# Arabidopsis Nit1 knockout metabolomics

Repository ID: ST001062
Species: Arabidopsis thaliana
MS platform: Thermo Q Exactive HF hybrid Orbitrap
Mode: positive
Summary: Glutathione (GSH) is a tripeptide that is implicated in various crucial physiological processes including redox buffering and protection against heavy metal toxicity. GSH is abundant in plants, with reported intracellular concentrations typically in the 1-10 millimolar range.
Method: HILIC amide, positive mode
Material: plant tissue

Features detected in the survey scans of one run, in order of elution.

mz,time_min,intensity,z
146.1653,9.63,6.4e6,-
130.0500,9.63,5.7e6,-
118.0864,9.63,2.7e6,-
74.0965,9.63,2.0e6,-
178.0356,9.63,1.5e6,-
378.1156,9.63,1.4e6,-
133.0906,9.63,1.2e6,-
360.1504,9.66,8.1e6,1
343.1239,9.66,1.9e6,-
70.0652,9.66,8.1e6,-
175.1118,9.66,2.1e6,-
116.0899,9.67,2.5e6,-
123.0553,9.67,2.0e6,-
286.1400,9.68,2.0e6,-
350.2288,9.68,2.0e6,-
74.0601,9.68,1.6e6,-
88.0758,9.69,6.7e6,-
232.1658,9.69,2.5e6,-
421.1214,9.69,7.5e6,1
332.5621,9.69,3.6e6,2
248.0879,9.69,3.3e6,-
134.0943,9.69,2.8e6,-
218.1502,9.69,1.9e6,-
135.1014,9.69,1.7e6,-
627.2717,9.69,1.2e6,-
123.0554,9.70,7.1e6,1
304.2235,9.71,8.9e6,1
437.2246,9.71,3.1e6,1
97.0762,9.71,1.7e6,-
293.2337,9.71,1.2e6,-
98.9843,9.72,7.7e6,-
130.0500,9.72,5.5e6,-
207.0055,9.72,5.4e6,1
393.1273,9.72,3.5e6,1
521.0672,9.72,2.7e6,1
133.0920,9.72,2.6e6,-
146.0812,9.72,1.8e6,-
308.2184,9.72,1.3e6,-
355.1551,9.73,5.7e6,1
109.0286,9.73,1.6e6,-
100.0758,9.73,7.9e6,1
277.1397,9.73,4.7e6,1
251.1604,9.73,2.8e6,1
118.0863,9.73,2.6e6,-
502.1163,9.73,2.6e6,1
74.0965,9.73,1.8e6,1
204.1345,9.74,1.0e7,1
393.2348,9.74,4.5e6,1
200.0320,9.74,3.8e6,-
306.6539,9.74,1.6e6,-
221.1498,9.74,1.2e6,-
453.2195,9.74,1.2e6,-
293.1169,9.75,7.7e6,1
374.1297,9.75,7.6e6,1
98.9843,9.75,6.2e6,-
248.1243,9.75,5.9e6,1
88.0759,9.75,5.3e6,-
467.1642,9.75,2.6e6,-
231.0979,9.75,2.1e6,-
595.1039,9.75,1.8e6,-
273.1434,9.75,1.6e6,-
83.7666,9.75,1.4e6,-
235.1291,9.76,3.4e6,1
298.0972,9.76,2.9e6,-
273.1196,9.76,1.6e6,-
302.1349,9.76,1.2e6,-
318.1299,9.77,6.8e6,1
612.1283,9.77,5.7e6,1
305.1348,9.77,5.1e6,1
285.1197,9.77,3.6e6,1
84.0445,9.77,3.1e6,-
258.1104,9.77,3.0e6,-
118.0863,9.77,2.8e6,-
309.1295,9.77,2.5e6,1
276.1557,9.77,2.5e6,1
61.0399,9.77,2.3e6,-
205.1185,9.77,2.0e6,-
118.0652,9.77,1.6e6,-
409.2295,9.77,1.2e6,-
279.1554,9.77,2.2e6,-
489.1153,9.77,1.9e6,1
264.1920,9.77,1.8e6,-
302.1174,9.77,1.4e6,-
177.0871,9.77,1.3e6,-
191.1140,9.77,1.3e6,-
152.5846,9.77,1.2e6,-
601.2094,9.79,1.9e6,-
119.0817,9.79,1.7e6,-
359.0853,9.80,2.1e6,-
458.1508,9.80,1.2e6,-
254.5892,9.80,4.9e6,-
301.6542,9.80,2.9e6,2
251.1667,9.80,1.5e6,-
405.1621,9.81,2.9e6,1
204.1345,9.81,1.2e6,-
289.0492,9.82,5.0e6,1
662.2148,9.82,3.6e6,1
115.0868,9.82,2.3e6,-
223.0750,9.82,2.2e6,1
295.1138,9.82,2.1e6,1
61.0399,9.82,2.1e6,-
112.0870,9.82,1.6e6,-
391.1499,9.82,1.6e6,-
308.0914,9.82,1.5e6,1
319.1614,9.82,1.4e6,-
301.2237,9.82,1.4e6,1
290.0987,9.82,1.3e6,-
207.0978,9.83,4.4e6,1
123.0554,9.83,3.6e6,-
84.0445,9.83,3.2e6,1
118.0864,9.83,2.9e6,-
205.0822,9.83,2.6e6,-
133.0609,9.83,2.2e6,-
248.0220,9.83,1.3e6,-
235.0928,9.83,1.3e6,1
309.1659,9.83,1.2e6,-
198.0891,9.83,1.2e6,-
513.0962,9.83,1.2e6,-
325.0703,9.83,1.8e6,-
342.1046,9.83,1.3e6,2
128.0707,9.83,1.3e6,-
422.0867,9.83,1.3e6,-
339.1402,9.83,1.2e6,1
240.0717,9.83,1.2e6,-
148.0595,9.84,2.0e6,-
234.1088,9.84,1.2e6,-
262.1401,9.85,9.2e6,1
84.0445,9.85,3.2e6,1
74.0965,9.85,1.8e6,-
100.0758,9.85,7.4e6,-
290.1462,9.85,5.7e6,1
98.0602,9.87,1.7e6,-
251.1604,9.87,1.4e6,1
168.0657,9.88,5.4e6,1
608.0897,9.88,3.3e6,1
96.0445,9.88,2.1e6,-
118.0652,9.88,1.8e6,-
123.0554,9.88,3.2e6,-
126.0551,9.88,2.2e6,-
298.1878,9.89,3.3e6,1
84.0445,9.89,3.2e6,-
100.0758,9.90,8.2e6,-
144.0657,9.90,5.3e6,-
349.1358,9.90,1.3e6,1
180.0881,9.91,4.0e6,1
469.2145,9.91,1.3e6,-
323.1089,9.92,1.8e6,1
129.0659,9.92,1.6e6,-
118.0864,9.93,2.9e6,-
486.1455,9.93,2.0e6,1
293.6999,9.93,1.7e6,2
309.1659,9.94,3.1e6,1
295.1503,9.96,7.0e6,1
88.0758,9.96,6.4e6,-
378.2244,9.96,1.7e6,2
390.0800,9.96,1.5e6,1
112.0870,9.96,1.5e6,-
455.1512,9.97,1.9e6,1
536.1829,9.97,1.9e6,1
422.0365,9.97,1.4e6,-
414.1246,9.97,1.3e6,-
513.2045,9.98,2.6e6,1
444.1351,9.98,1.9e6,1
136.0619,9.98,1.2e6,-
118.0863,9.98,2.7e6,-
471.1461,9.99,5.8e6,1
428.0372,9.99,5.3e6,1
102.0551,9.99,4.3e6,-
268.6106,9.99,3.3e6,2
177.0871,9.99,3.1e6,1
375.0804,9.99,2.6e6,-
196.0641,9.99,1.4e6,-
185.0922,10.00,2.9e6,-
261.0372,10.00,2.7e6,1
76.0363,10.01,9.9e6,-
76.0373,10.01,5.9e6,-
370.7016,10.01,3.4e6,2
114.0554,10.01,1.3e6,-
76.0358,10.01,5.9e6,-
246.6155,10.01,2.7e6,2
76.2866,10.01,1.3e6,-
216.6446,10.01,1.2e6,-
480.8994,10.02,6.9e6,3
720.8453,10.02,2.2e6,2
499.2253,10.02,1.6e6,-
417.1382,10.02,1.4e6,-
326.1198,10.03,6.8e6,1
72.0809,10.03,5.2e6,-
218.1865,10.03,4.7e6,-
455.2351,10.03,2.1e6,-
261.1925,10.03,2.0e6,-
301.2240,10.03,1.6e6,-
275.2080,10.03,1.5e6,-
424.0873,10.03,1.4e6,-
217.2025,10.03,1.4e6,-
292.2235,10.03,1.2e6,-
146.6521,10.03,1.3e6,-
145.6805,10.03,1.2e6,-
72.0809,10.04,8.3e6,-
100.0758,10.04,7.2e6,-
147.1627,10.04,7.0e6,1
84.0809,10.04,3.1e6,-
214.1401,10.04,2.7e6,1
203.2233,10.04,1.7e6,-
83.0374,10.05,2.3e6,-
200.9733,10.05,2.0e6,-
218.9839,10.05,1.9e6,-
68.9823,10.05,1.8e6,-
400.9394,10.05,1.2e6,1
268.9482,10.05,1.2e6,-
355.9803,10.05,4.8e6,-
337.9697,10.05,4.4e6,1
83.5360,10.05,3.4e6,-
82.0139,10.05,2.9e6,1
423.9552,10.05,2.6e6,-
356.9814,10.05,2.4e6,-
309.9747,10.05,2.3e6,-
179.9814,10.05,2.3e6,-
182.9626,10.05,1.8e6,-
286.9588,10.05,1.6e6,-
425.9525,10.05,1.6e6,-
424.9564,10.05,1.5e6,-
314.9538,10.05,1.2e6,-
323.0913,10.05,1.2e6,-
427.0955,10.05,1.2e6,-
221.0080,10.06,8.1e6,1
123.0404,10.06,6.5e6,1
192.0619,10.06,4.6e6,-
91.5425,10.06,4.5e6,-
83.0378,10.06,2.9e6,-
378.9965,10.06,2.6e6,-
171.0436,10.06,2.3e6,-
357.9774,10.06,2.1e6,1
95.0440,10.06,2.1e6,-
402.9631,10.06,1.8e6,-
293.9618,10.06,1.8e6,1
170.0463,10.06,1.6e6,-
155.0302,10.06,1.5e6,-
71.0292,10.06,1.5e6,-
100.0245,10.06,1.4e6,-
161.9707,10.06,1.4e6,-
73.5318,10.06,1.3e6,-
94.5457,10.06,1.2e6,-
403.9644,10.06,1.2e6,-
86.9928,10.06,1.2e6,-
379.9977,10.06,1.2e6,-
589.0324,10.07,8.2e6,1
244.0239,10.07,4.6e6,1
276.9650,10.07,1.6e6,-
368.9397,10.07,1.6e6,1
94.5449,10.07,1.4e6,-
657.0073,10.07,1.2e6,-
675.0180,10.07,1.2e6,1
584.0894,10.07,5.9e6,1
422.0365,10.07,4.5e6,1
118.0652,10.09,1.7e6,-
72.0809,10.09,5.9e6,1
275.2080,10.09,3.0e6,1
329.0528,10.09,1.9e6,2
133.0973,10.09,1.8e6,-
164.0741,10.09,1.7e6,-
337.1721,10.09,1.5e6,-
318.0682,10.10,9.5e6,2
184.0735,10.10,7.9e6,1
308.0813,10.10,4.5e6,2
156.0769,10.10,4.1e6,-
635.1290,10.10,3.9e6,1
218.1865,10.10,2.5e6,1
319.0666,10.10,2.3e6,2
261.1925,10.10,1.5e6,1
647.2146,10.11,1.4e6,-
146.1594,10.12,2.8e6,-
100.0758,10.12,7.5e6,-
123.0554,10.13,3.4e6,-
291.0760,10.13,2.1e6,-
278.5727,10.13,2.0e6,2
278.2077,10.14,2.2e6,-
808.7969,10.14,2.0e6,-
718.9321,10.14,1.9e6,-
718.8198,10.14,1.8e6,3
808.9220,10.14,1.6e6,-
808.5471,10.14,1.5e6,2
719.2663,10.14,1.2e6,-
72.0809,10.14,5.8e6,-
719.0436,10.14,2.5e6,-
744.0836,10.14,2.4e6,1
61.0399,10.14,2.2e6,-
808.6715,10.14,2.1e6,-
112.1122,10.17,9.2e6,-
128.0194,10.17,7.9e6,-
234.1814,10.17,6.7e6,1
116.0707,10.17,2.1e6,1
260.2084,10.17,1.2e6,-
88.0758,10.19,6.3e6,-
110.0088,10.19,1.1e7,-
100.0758,10.19,8.3e6,-
88.0758,10.22,6.5e6,-
102.0551,10.22,3.8e6,-
84.0445,10.22,3.1e6,1
536.1827,10.22,2.2e6,1
133.0609,10.22,1.2e6,-
100.0758,10.23,7.8e6,-
72.0809,10.24,3.7e6,-
477.1403,10.24,2.0e6,1
88.0758,10.25,6.8e6,-
123.0554,10.25,3.4e6,-
118.0864,10.25,2.9e6,-
116.0708,10.25,2.1e6,-
102.0551,10.26,4.3e6,-
130.0500,10.27,6.2e6,-
128.0194,10.27,3.8e6,-
255.9444,10.30,1.1e7,1
296.9711,10.30,2.7e6,-
79.0180,10.30,2.0e6,-
129.9791,10.30,1.8e6,-
385.9023,10.30,1.7e6,-
102.9704,10.30,1.5e6,-
239.9668,10.30,1.3e6,-
214.9178,10.31,9.7e6,1
232.9285,10.31,5.2e6,-
72.0809,10.31,4.5e6,-
273.9550,10.31,4.1e6,1
90.5260,10.31,3.2e6,-
344.8759,10.31,1.3e6,-
185.0236,10.32,3.0e6,1
99.5313,10.32,2.4e6,-
88.9527,10.32,1.2e6,-
146.1700,10.32,5.1e6,-
146.1730,10.32,3.7e6,-
208.0396,10.34,1.4e6,-
72.0809,10.35,5.1e6,-
100.0758,10.36,8.3e6,-
118.0652,10.37,1.9e6,-
130.0500,10.38,5.5e6,-
72.0809,10.38,4.1e6,-
128.0194,10.38,1.6e6,-
88.0758,10.39,7.2e6,-
102.0551,10.39,3.1e6,-
146.1584,10.40,2.8e6,-
102.0551,10.42,3.3e6,-
84.0445,10.42,2.9e6,-
88.0759,10.43,6.6e6,-
146.1747,10.43,1.2e6,-
100.0758,10.45,8.1e6,-
146.1598,10.45,2.4e6,-
72.0809,10.49,3.8e6,-
112.1122,10.50,8.0e6,-
84.0445,10.50,3.3e6,-
123.0554,10.50,3.2e6,-
61.0399,10.50,2.5e6,-
102.0551,10.51,3.9e6,-
129.0659,10.51,1.3e6,-
437.0696,10.53,1.3e6,-
158.0272,10.53,6.3e6,-
130.0500,10.55,5.8e6,-
88.0758,10.55,7.3e6,-
100.0758,10.57,8.5e6,-
74.0965,10.57,1.9e6,-
163.1330,10.59,2.7e6,-
72.0809,10.62,3.3e6,-
74.0965,10.62,2.0e6,-
146.1586,10.62,2.0e6,-
112.1122,10.65,5.3e6,-
118.0864,10.65,2.8e6,-
118.0652,10.65,1.9e6,-
88.0758,10.66,7.3e6,-
123.0554,10.66,3.0e6,1
116.0707,10.66,1.9e6,-
118.0864,10.69,3.3e6,-
84.0445,10.71,3.1e6,-
123.0554,10.71,2.9e6,-
61.0399,10.71,2.4e6,-
72.0809,10.72,3.4e6,-
84.9598,10.72,3.1e6,-
88.0758,10.76,7.7e6,-
112.1122,10.76,4.7e6,-
84.9598,10.78,2.8e6,-
125.9864,10.78,7.3e6,-
112.1122,10.78,5.1e6,-
72.0809,10.78,3.0e6,-
123.0554,10.78,2.9e6,-
74.0965,10.80,1.9e6,-
100.0758,10.80,8.5e6,-
88.0758,10.81,7.1e6,-
100.0758,10.83,8.0e6,-
84.9599,10.84,2.5e6,-
72.0809,10.88,2.6e6,-
84.0446,10.89,2.8e6,-
84.9600,10.89,2.0e6,-
88.0758,10.91,7.8e6,-
118.0864,10.91,3.1e6,-
102.0551,10.91,3.1e6,-
100.0758,10.93,8.4e6,1
232.1198,10.93,1.5e6,-
74.0965,10.95,2.0e6,-
112.1122,10.96,3.6e6,-
123.0554,11.01,2.3e6,1
118.0864,11.05,3.2e6,-
112.1122,11.06,2.8e6,-
61.0399,11.06,2.2e6,-
